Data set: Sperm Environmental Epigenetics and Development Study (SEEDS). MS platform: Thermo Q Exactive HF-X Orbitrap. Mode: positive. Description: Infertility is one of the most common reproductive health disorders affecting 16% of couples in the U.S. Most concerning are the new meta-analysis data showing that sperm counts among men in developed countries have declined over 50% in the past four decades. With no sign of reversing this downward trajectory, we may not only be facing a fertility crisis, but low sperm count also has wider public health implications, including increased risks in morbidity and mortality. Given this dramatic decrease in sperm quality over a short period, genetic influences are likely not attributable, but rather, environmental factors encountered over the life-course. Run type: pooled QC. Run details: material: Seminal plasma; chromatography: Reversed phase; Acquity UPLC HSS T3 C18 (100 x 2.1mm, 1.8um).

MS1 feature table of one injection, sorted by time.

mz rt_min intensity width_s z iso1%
209.1148 9.30 1.8e6 7 - -
261.0630 9.30 1.7e6 6 - -
217.0811 9.30 1.6e6 6 - -
295.1691 9.30 1.5e6 25 - -
405.1584 9.30 1.5e6 18 - -
281.0861 9.30 1.3e6 6 - -
190.1438 9.30 1.1e6 7 - -
211.0641 9.30 1.1e6 6 - -
289.0957 9.30 8.2e5 6 - -
163.0754 9.32 1.7e6 6 - -
784.9176 9.34 2.0e7 6 2 137
407.1739 9.34 1.7e7 6 1 21
347.1826 9.34 9.0e6 6 1 17
628.3363 9.34 6.8e6 6 - -
307.1901 9.34 6.5e6 6 - -
423.1463 9.34 6.1e6 7 - -
289.1796 9.34 5.4e6 6 - -
271.1690 9.34 4.8e6 6 - -
413.1908 9.34 4.3e6 4 - -
273.1846 9.34 4.0e6 10 - -
243.1743 9.34 3.0e6 7 - -
255.1741 9.34 2.5e6 6 - -
482.3112 9.34 1.7e6 7 - -
185.0574 9.34 1.4e6 6 - -
235.1302 9.34 1.4e6 15 - -
288.2167 9.37 1.4e7 4 - -
458.2570 9.37 1.1e7 6 - -
452.3005 9.37 2.7e6 7 - -
784.6601 9.37 2.5e6 4 - -
464.3007 9.37 2.2e6 7 1 28
826.6839 9.37 8.9e5 9 - -
501.2595 9.39 2.1e6 11 2 44
267.1201 9.39 1.4e6 8 - -
163.9767 9.42 2.2e7 9 - -
173.0288 9.42 2.1e7 18 - -
450.2848 9.42 7.8e6 6 1 27
161.0122 9.42 2.1e6 23 - -
389.1933 9.44 2.3e7 22 1 20
151.0053 9.44 1.6e7 8 1 5
120.9795 9.44 9.4e6 91 - -
496.2694 9.44 3.3e6 6 - -
167.0227 9.44 2.5e6 200 - -
649.5303 9.44 2.3e6 11 - -
811.1595 9.44 1.4e6 15 2 160
385.2194 9.44 1.2e6 15 - -
649.1284 9.44 1.1e6 9 1 64
409.2193 9.44 9.5e5 11 - -
197.1149 9.44 9.4e5 12 - -
807.5905 9.47 3.4e6 9 - -
807.9914 9.47 2.9e6 6 - -
811.4101 9.47 2.5e6 9 2 91
808.1920 9.47 2.0e6 6 - -
649.3293 9.47 1.6e6 8 - -
135.0329 9.47 1.3e6 58 - -
649.9325 9.47 1.1e6 15 - -
825.6773 9.50 6.3e6 6 2 67
825.4265 9.50 4.1e6 6 2 150
807.7910 9.50 3.4e6 6 - -
649.7314 9.50 1.3e6 17 - -
413.1907 9.52 7.2e6 7 1 19
407.1826 9.52 6.8e6 5 - -
405.1361 9.52 6.3e6 7 - -
305.2109 9.52 3.9e6 10 - -
427.1421 9.52 2.9e6 8 - -
179.1066 9.52 2.7e6 8 - -
235.1329 9.52 2.6e6 8 - -
465.3324 9.52 2.2e6 7 - -
464.1498 9.52 2.2e6 7 - -
153.0700 9.52 1.8e6 7 - -
97.0648 9.52 1.3e6 8 - -
246.1651 9.52 1.3e6 6 - -
365.2317 9.52 1.1e6 8 - -
261.1847 9.54 2.4e7 5 1 19
231.1379 9.54 2.4e7 5 - -
287.2003 9.54 2.3e7 5 1 20
189.0910 9.54 2.3e7 5 - -
289.1796 9.54 2.1e7 5 - -
273.1846 9.54 2.1e7 5 1 22
271.1690 9.54 2.0e7 5 - -
269.1898 9.54 1.9e7 5 - -
775.3942 9.54 1.8e7 5 - -
213.1273 9.54 1.7e7 5 - -
91.0543 9.54 1.6e7 5 - -
243.1742 9.54 1.5e7 5 - -
255.1741 9.54 1.5e7 5 - -
263.2004 9.54 1.4e7 5 1 16
131.0856 9.54 1.4e7 5 - -
423.1462 9.54 1.3e7 7 1 24
129.0699 9.54 1.2e7 5 - -
201.1273 9.54 1.1e7 5 - -
95.0855 9.54 1.1e7 5 - -
145.1012 9.54 1.1e7 5 - -
105.0699 9.54 9.5e6 5 - -
347.2215 9.54 9.4e6 5 - -
171.1168 9.54 9.2e6 5 - -
225.1637 9.54 9.2e6 5 - -
173.0961 9.54 9.0e6 5 - -
207.1015 9.54 8.8e6 5 - -
161.0961 9.54 8.8e6 5 - -
97.8004 9.54 8.7e6 5 - -
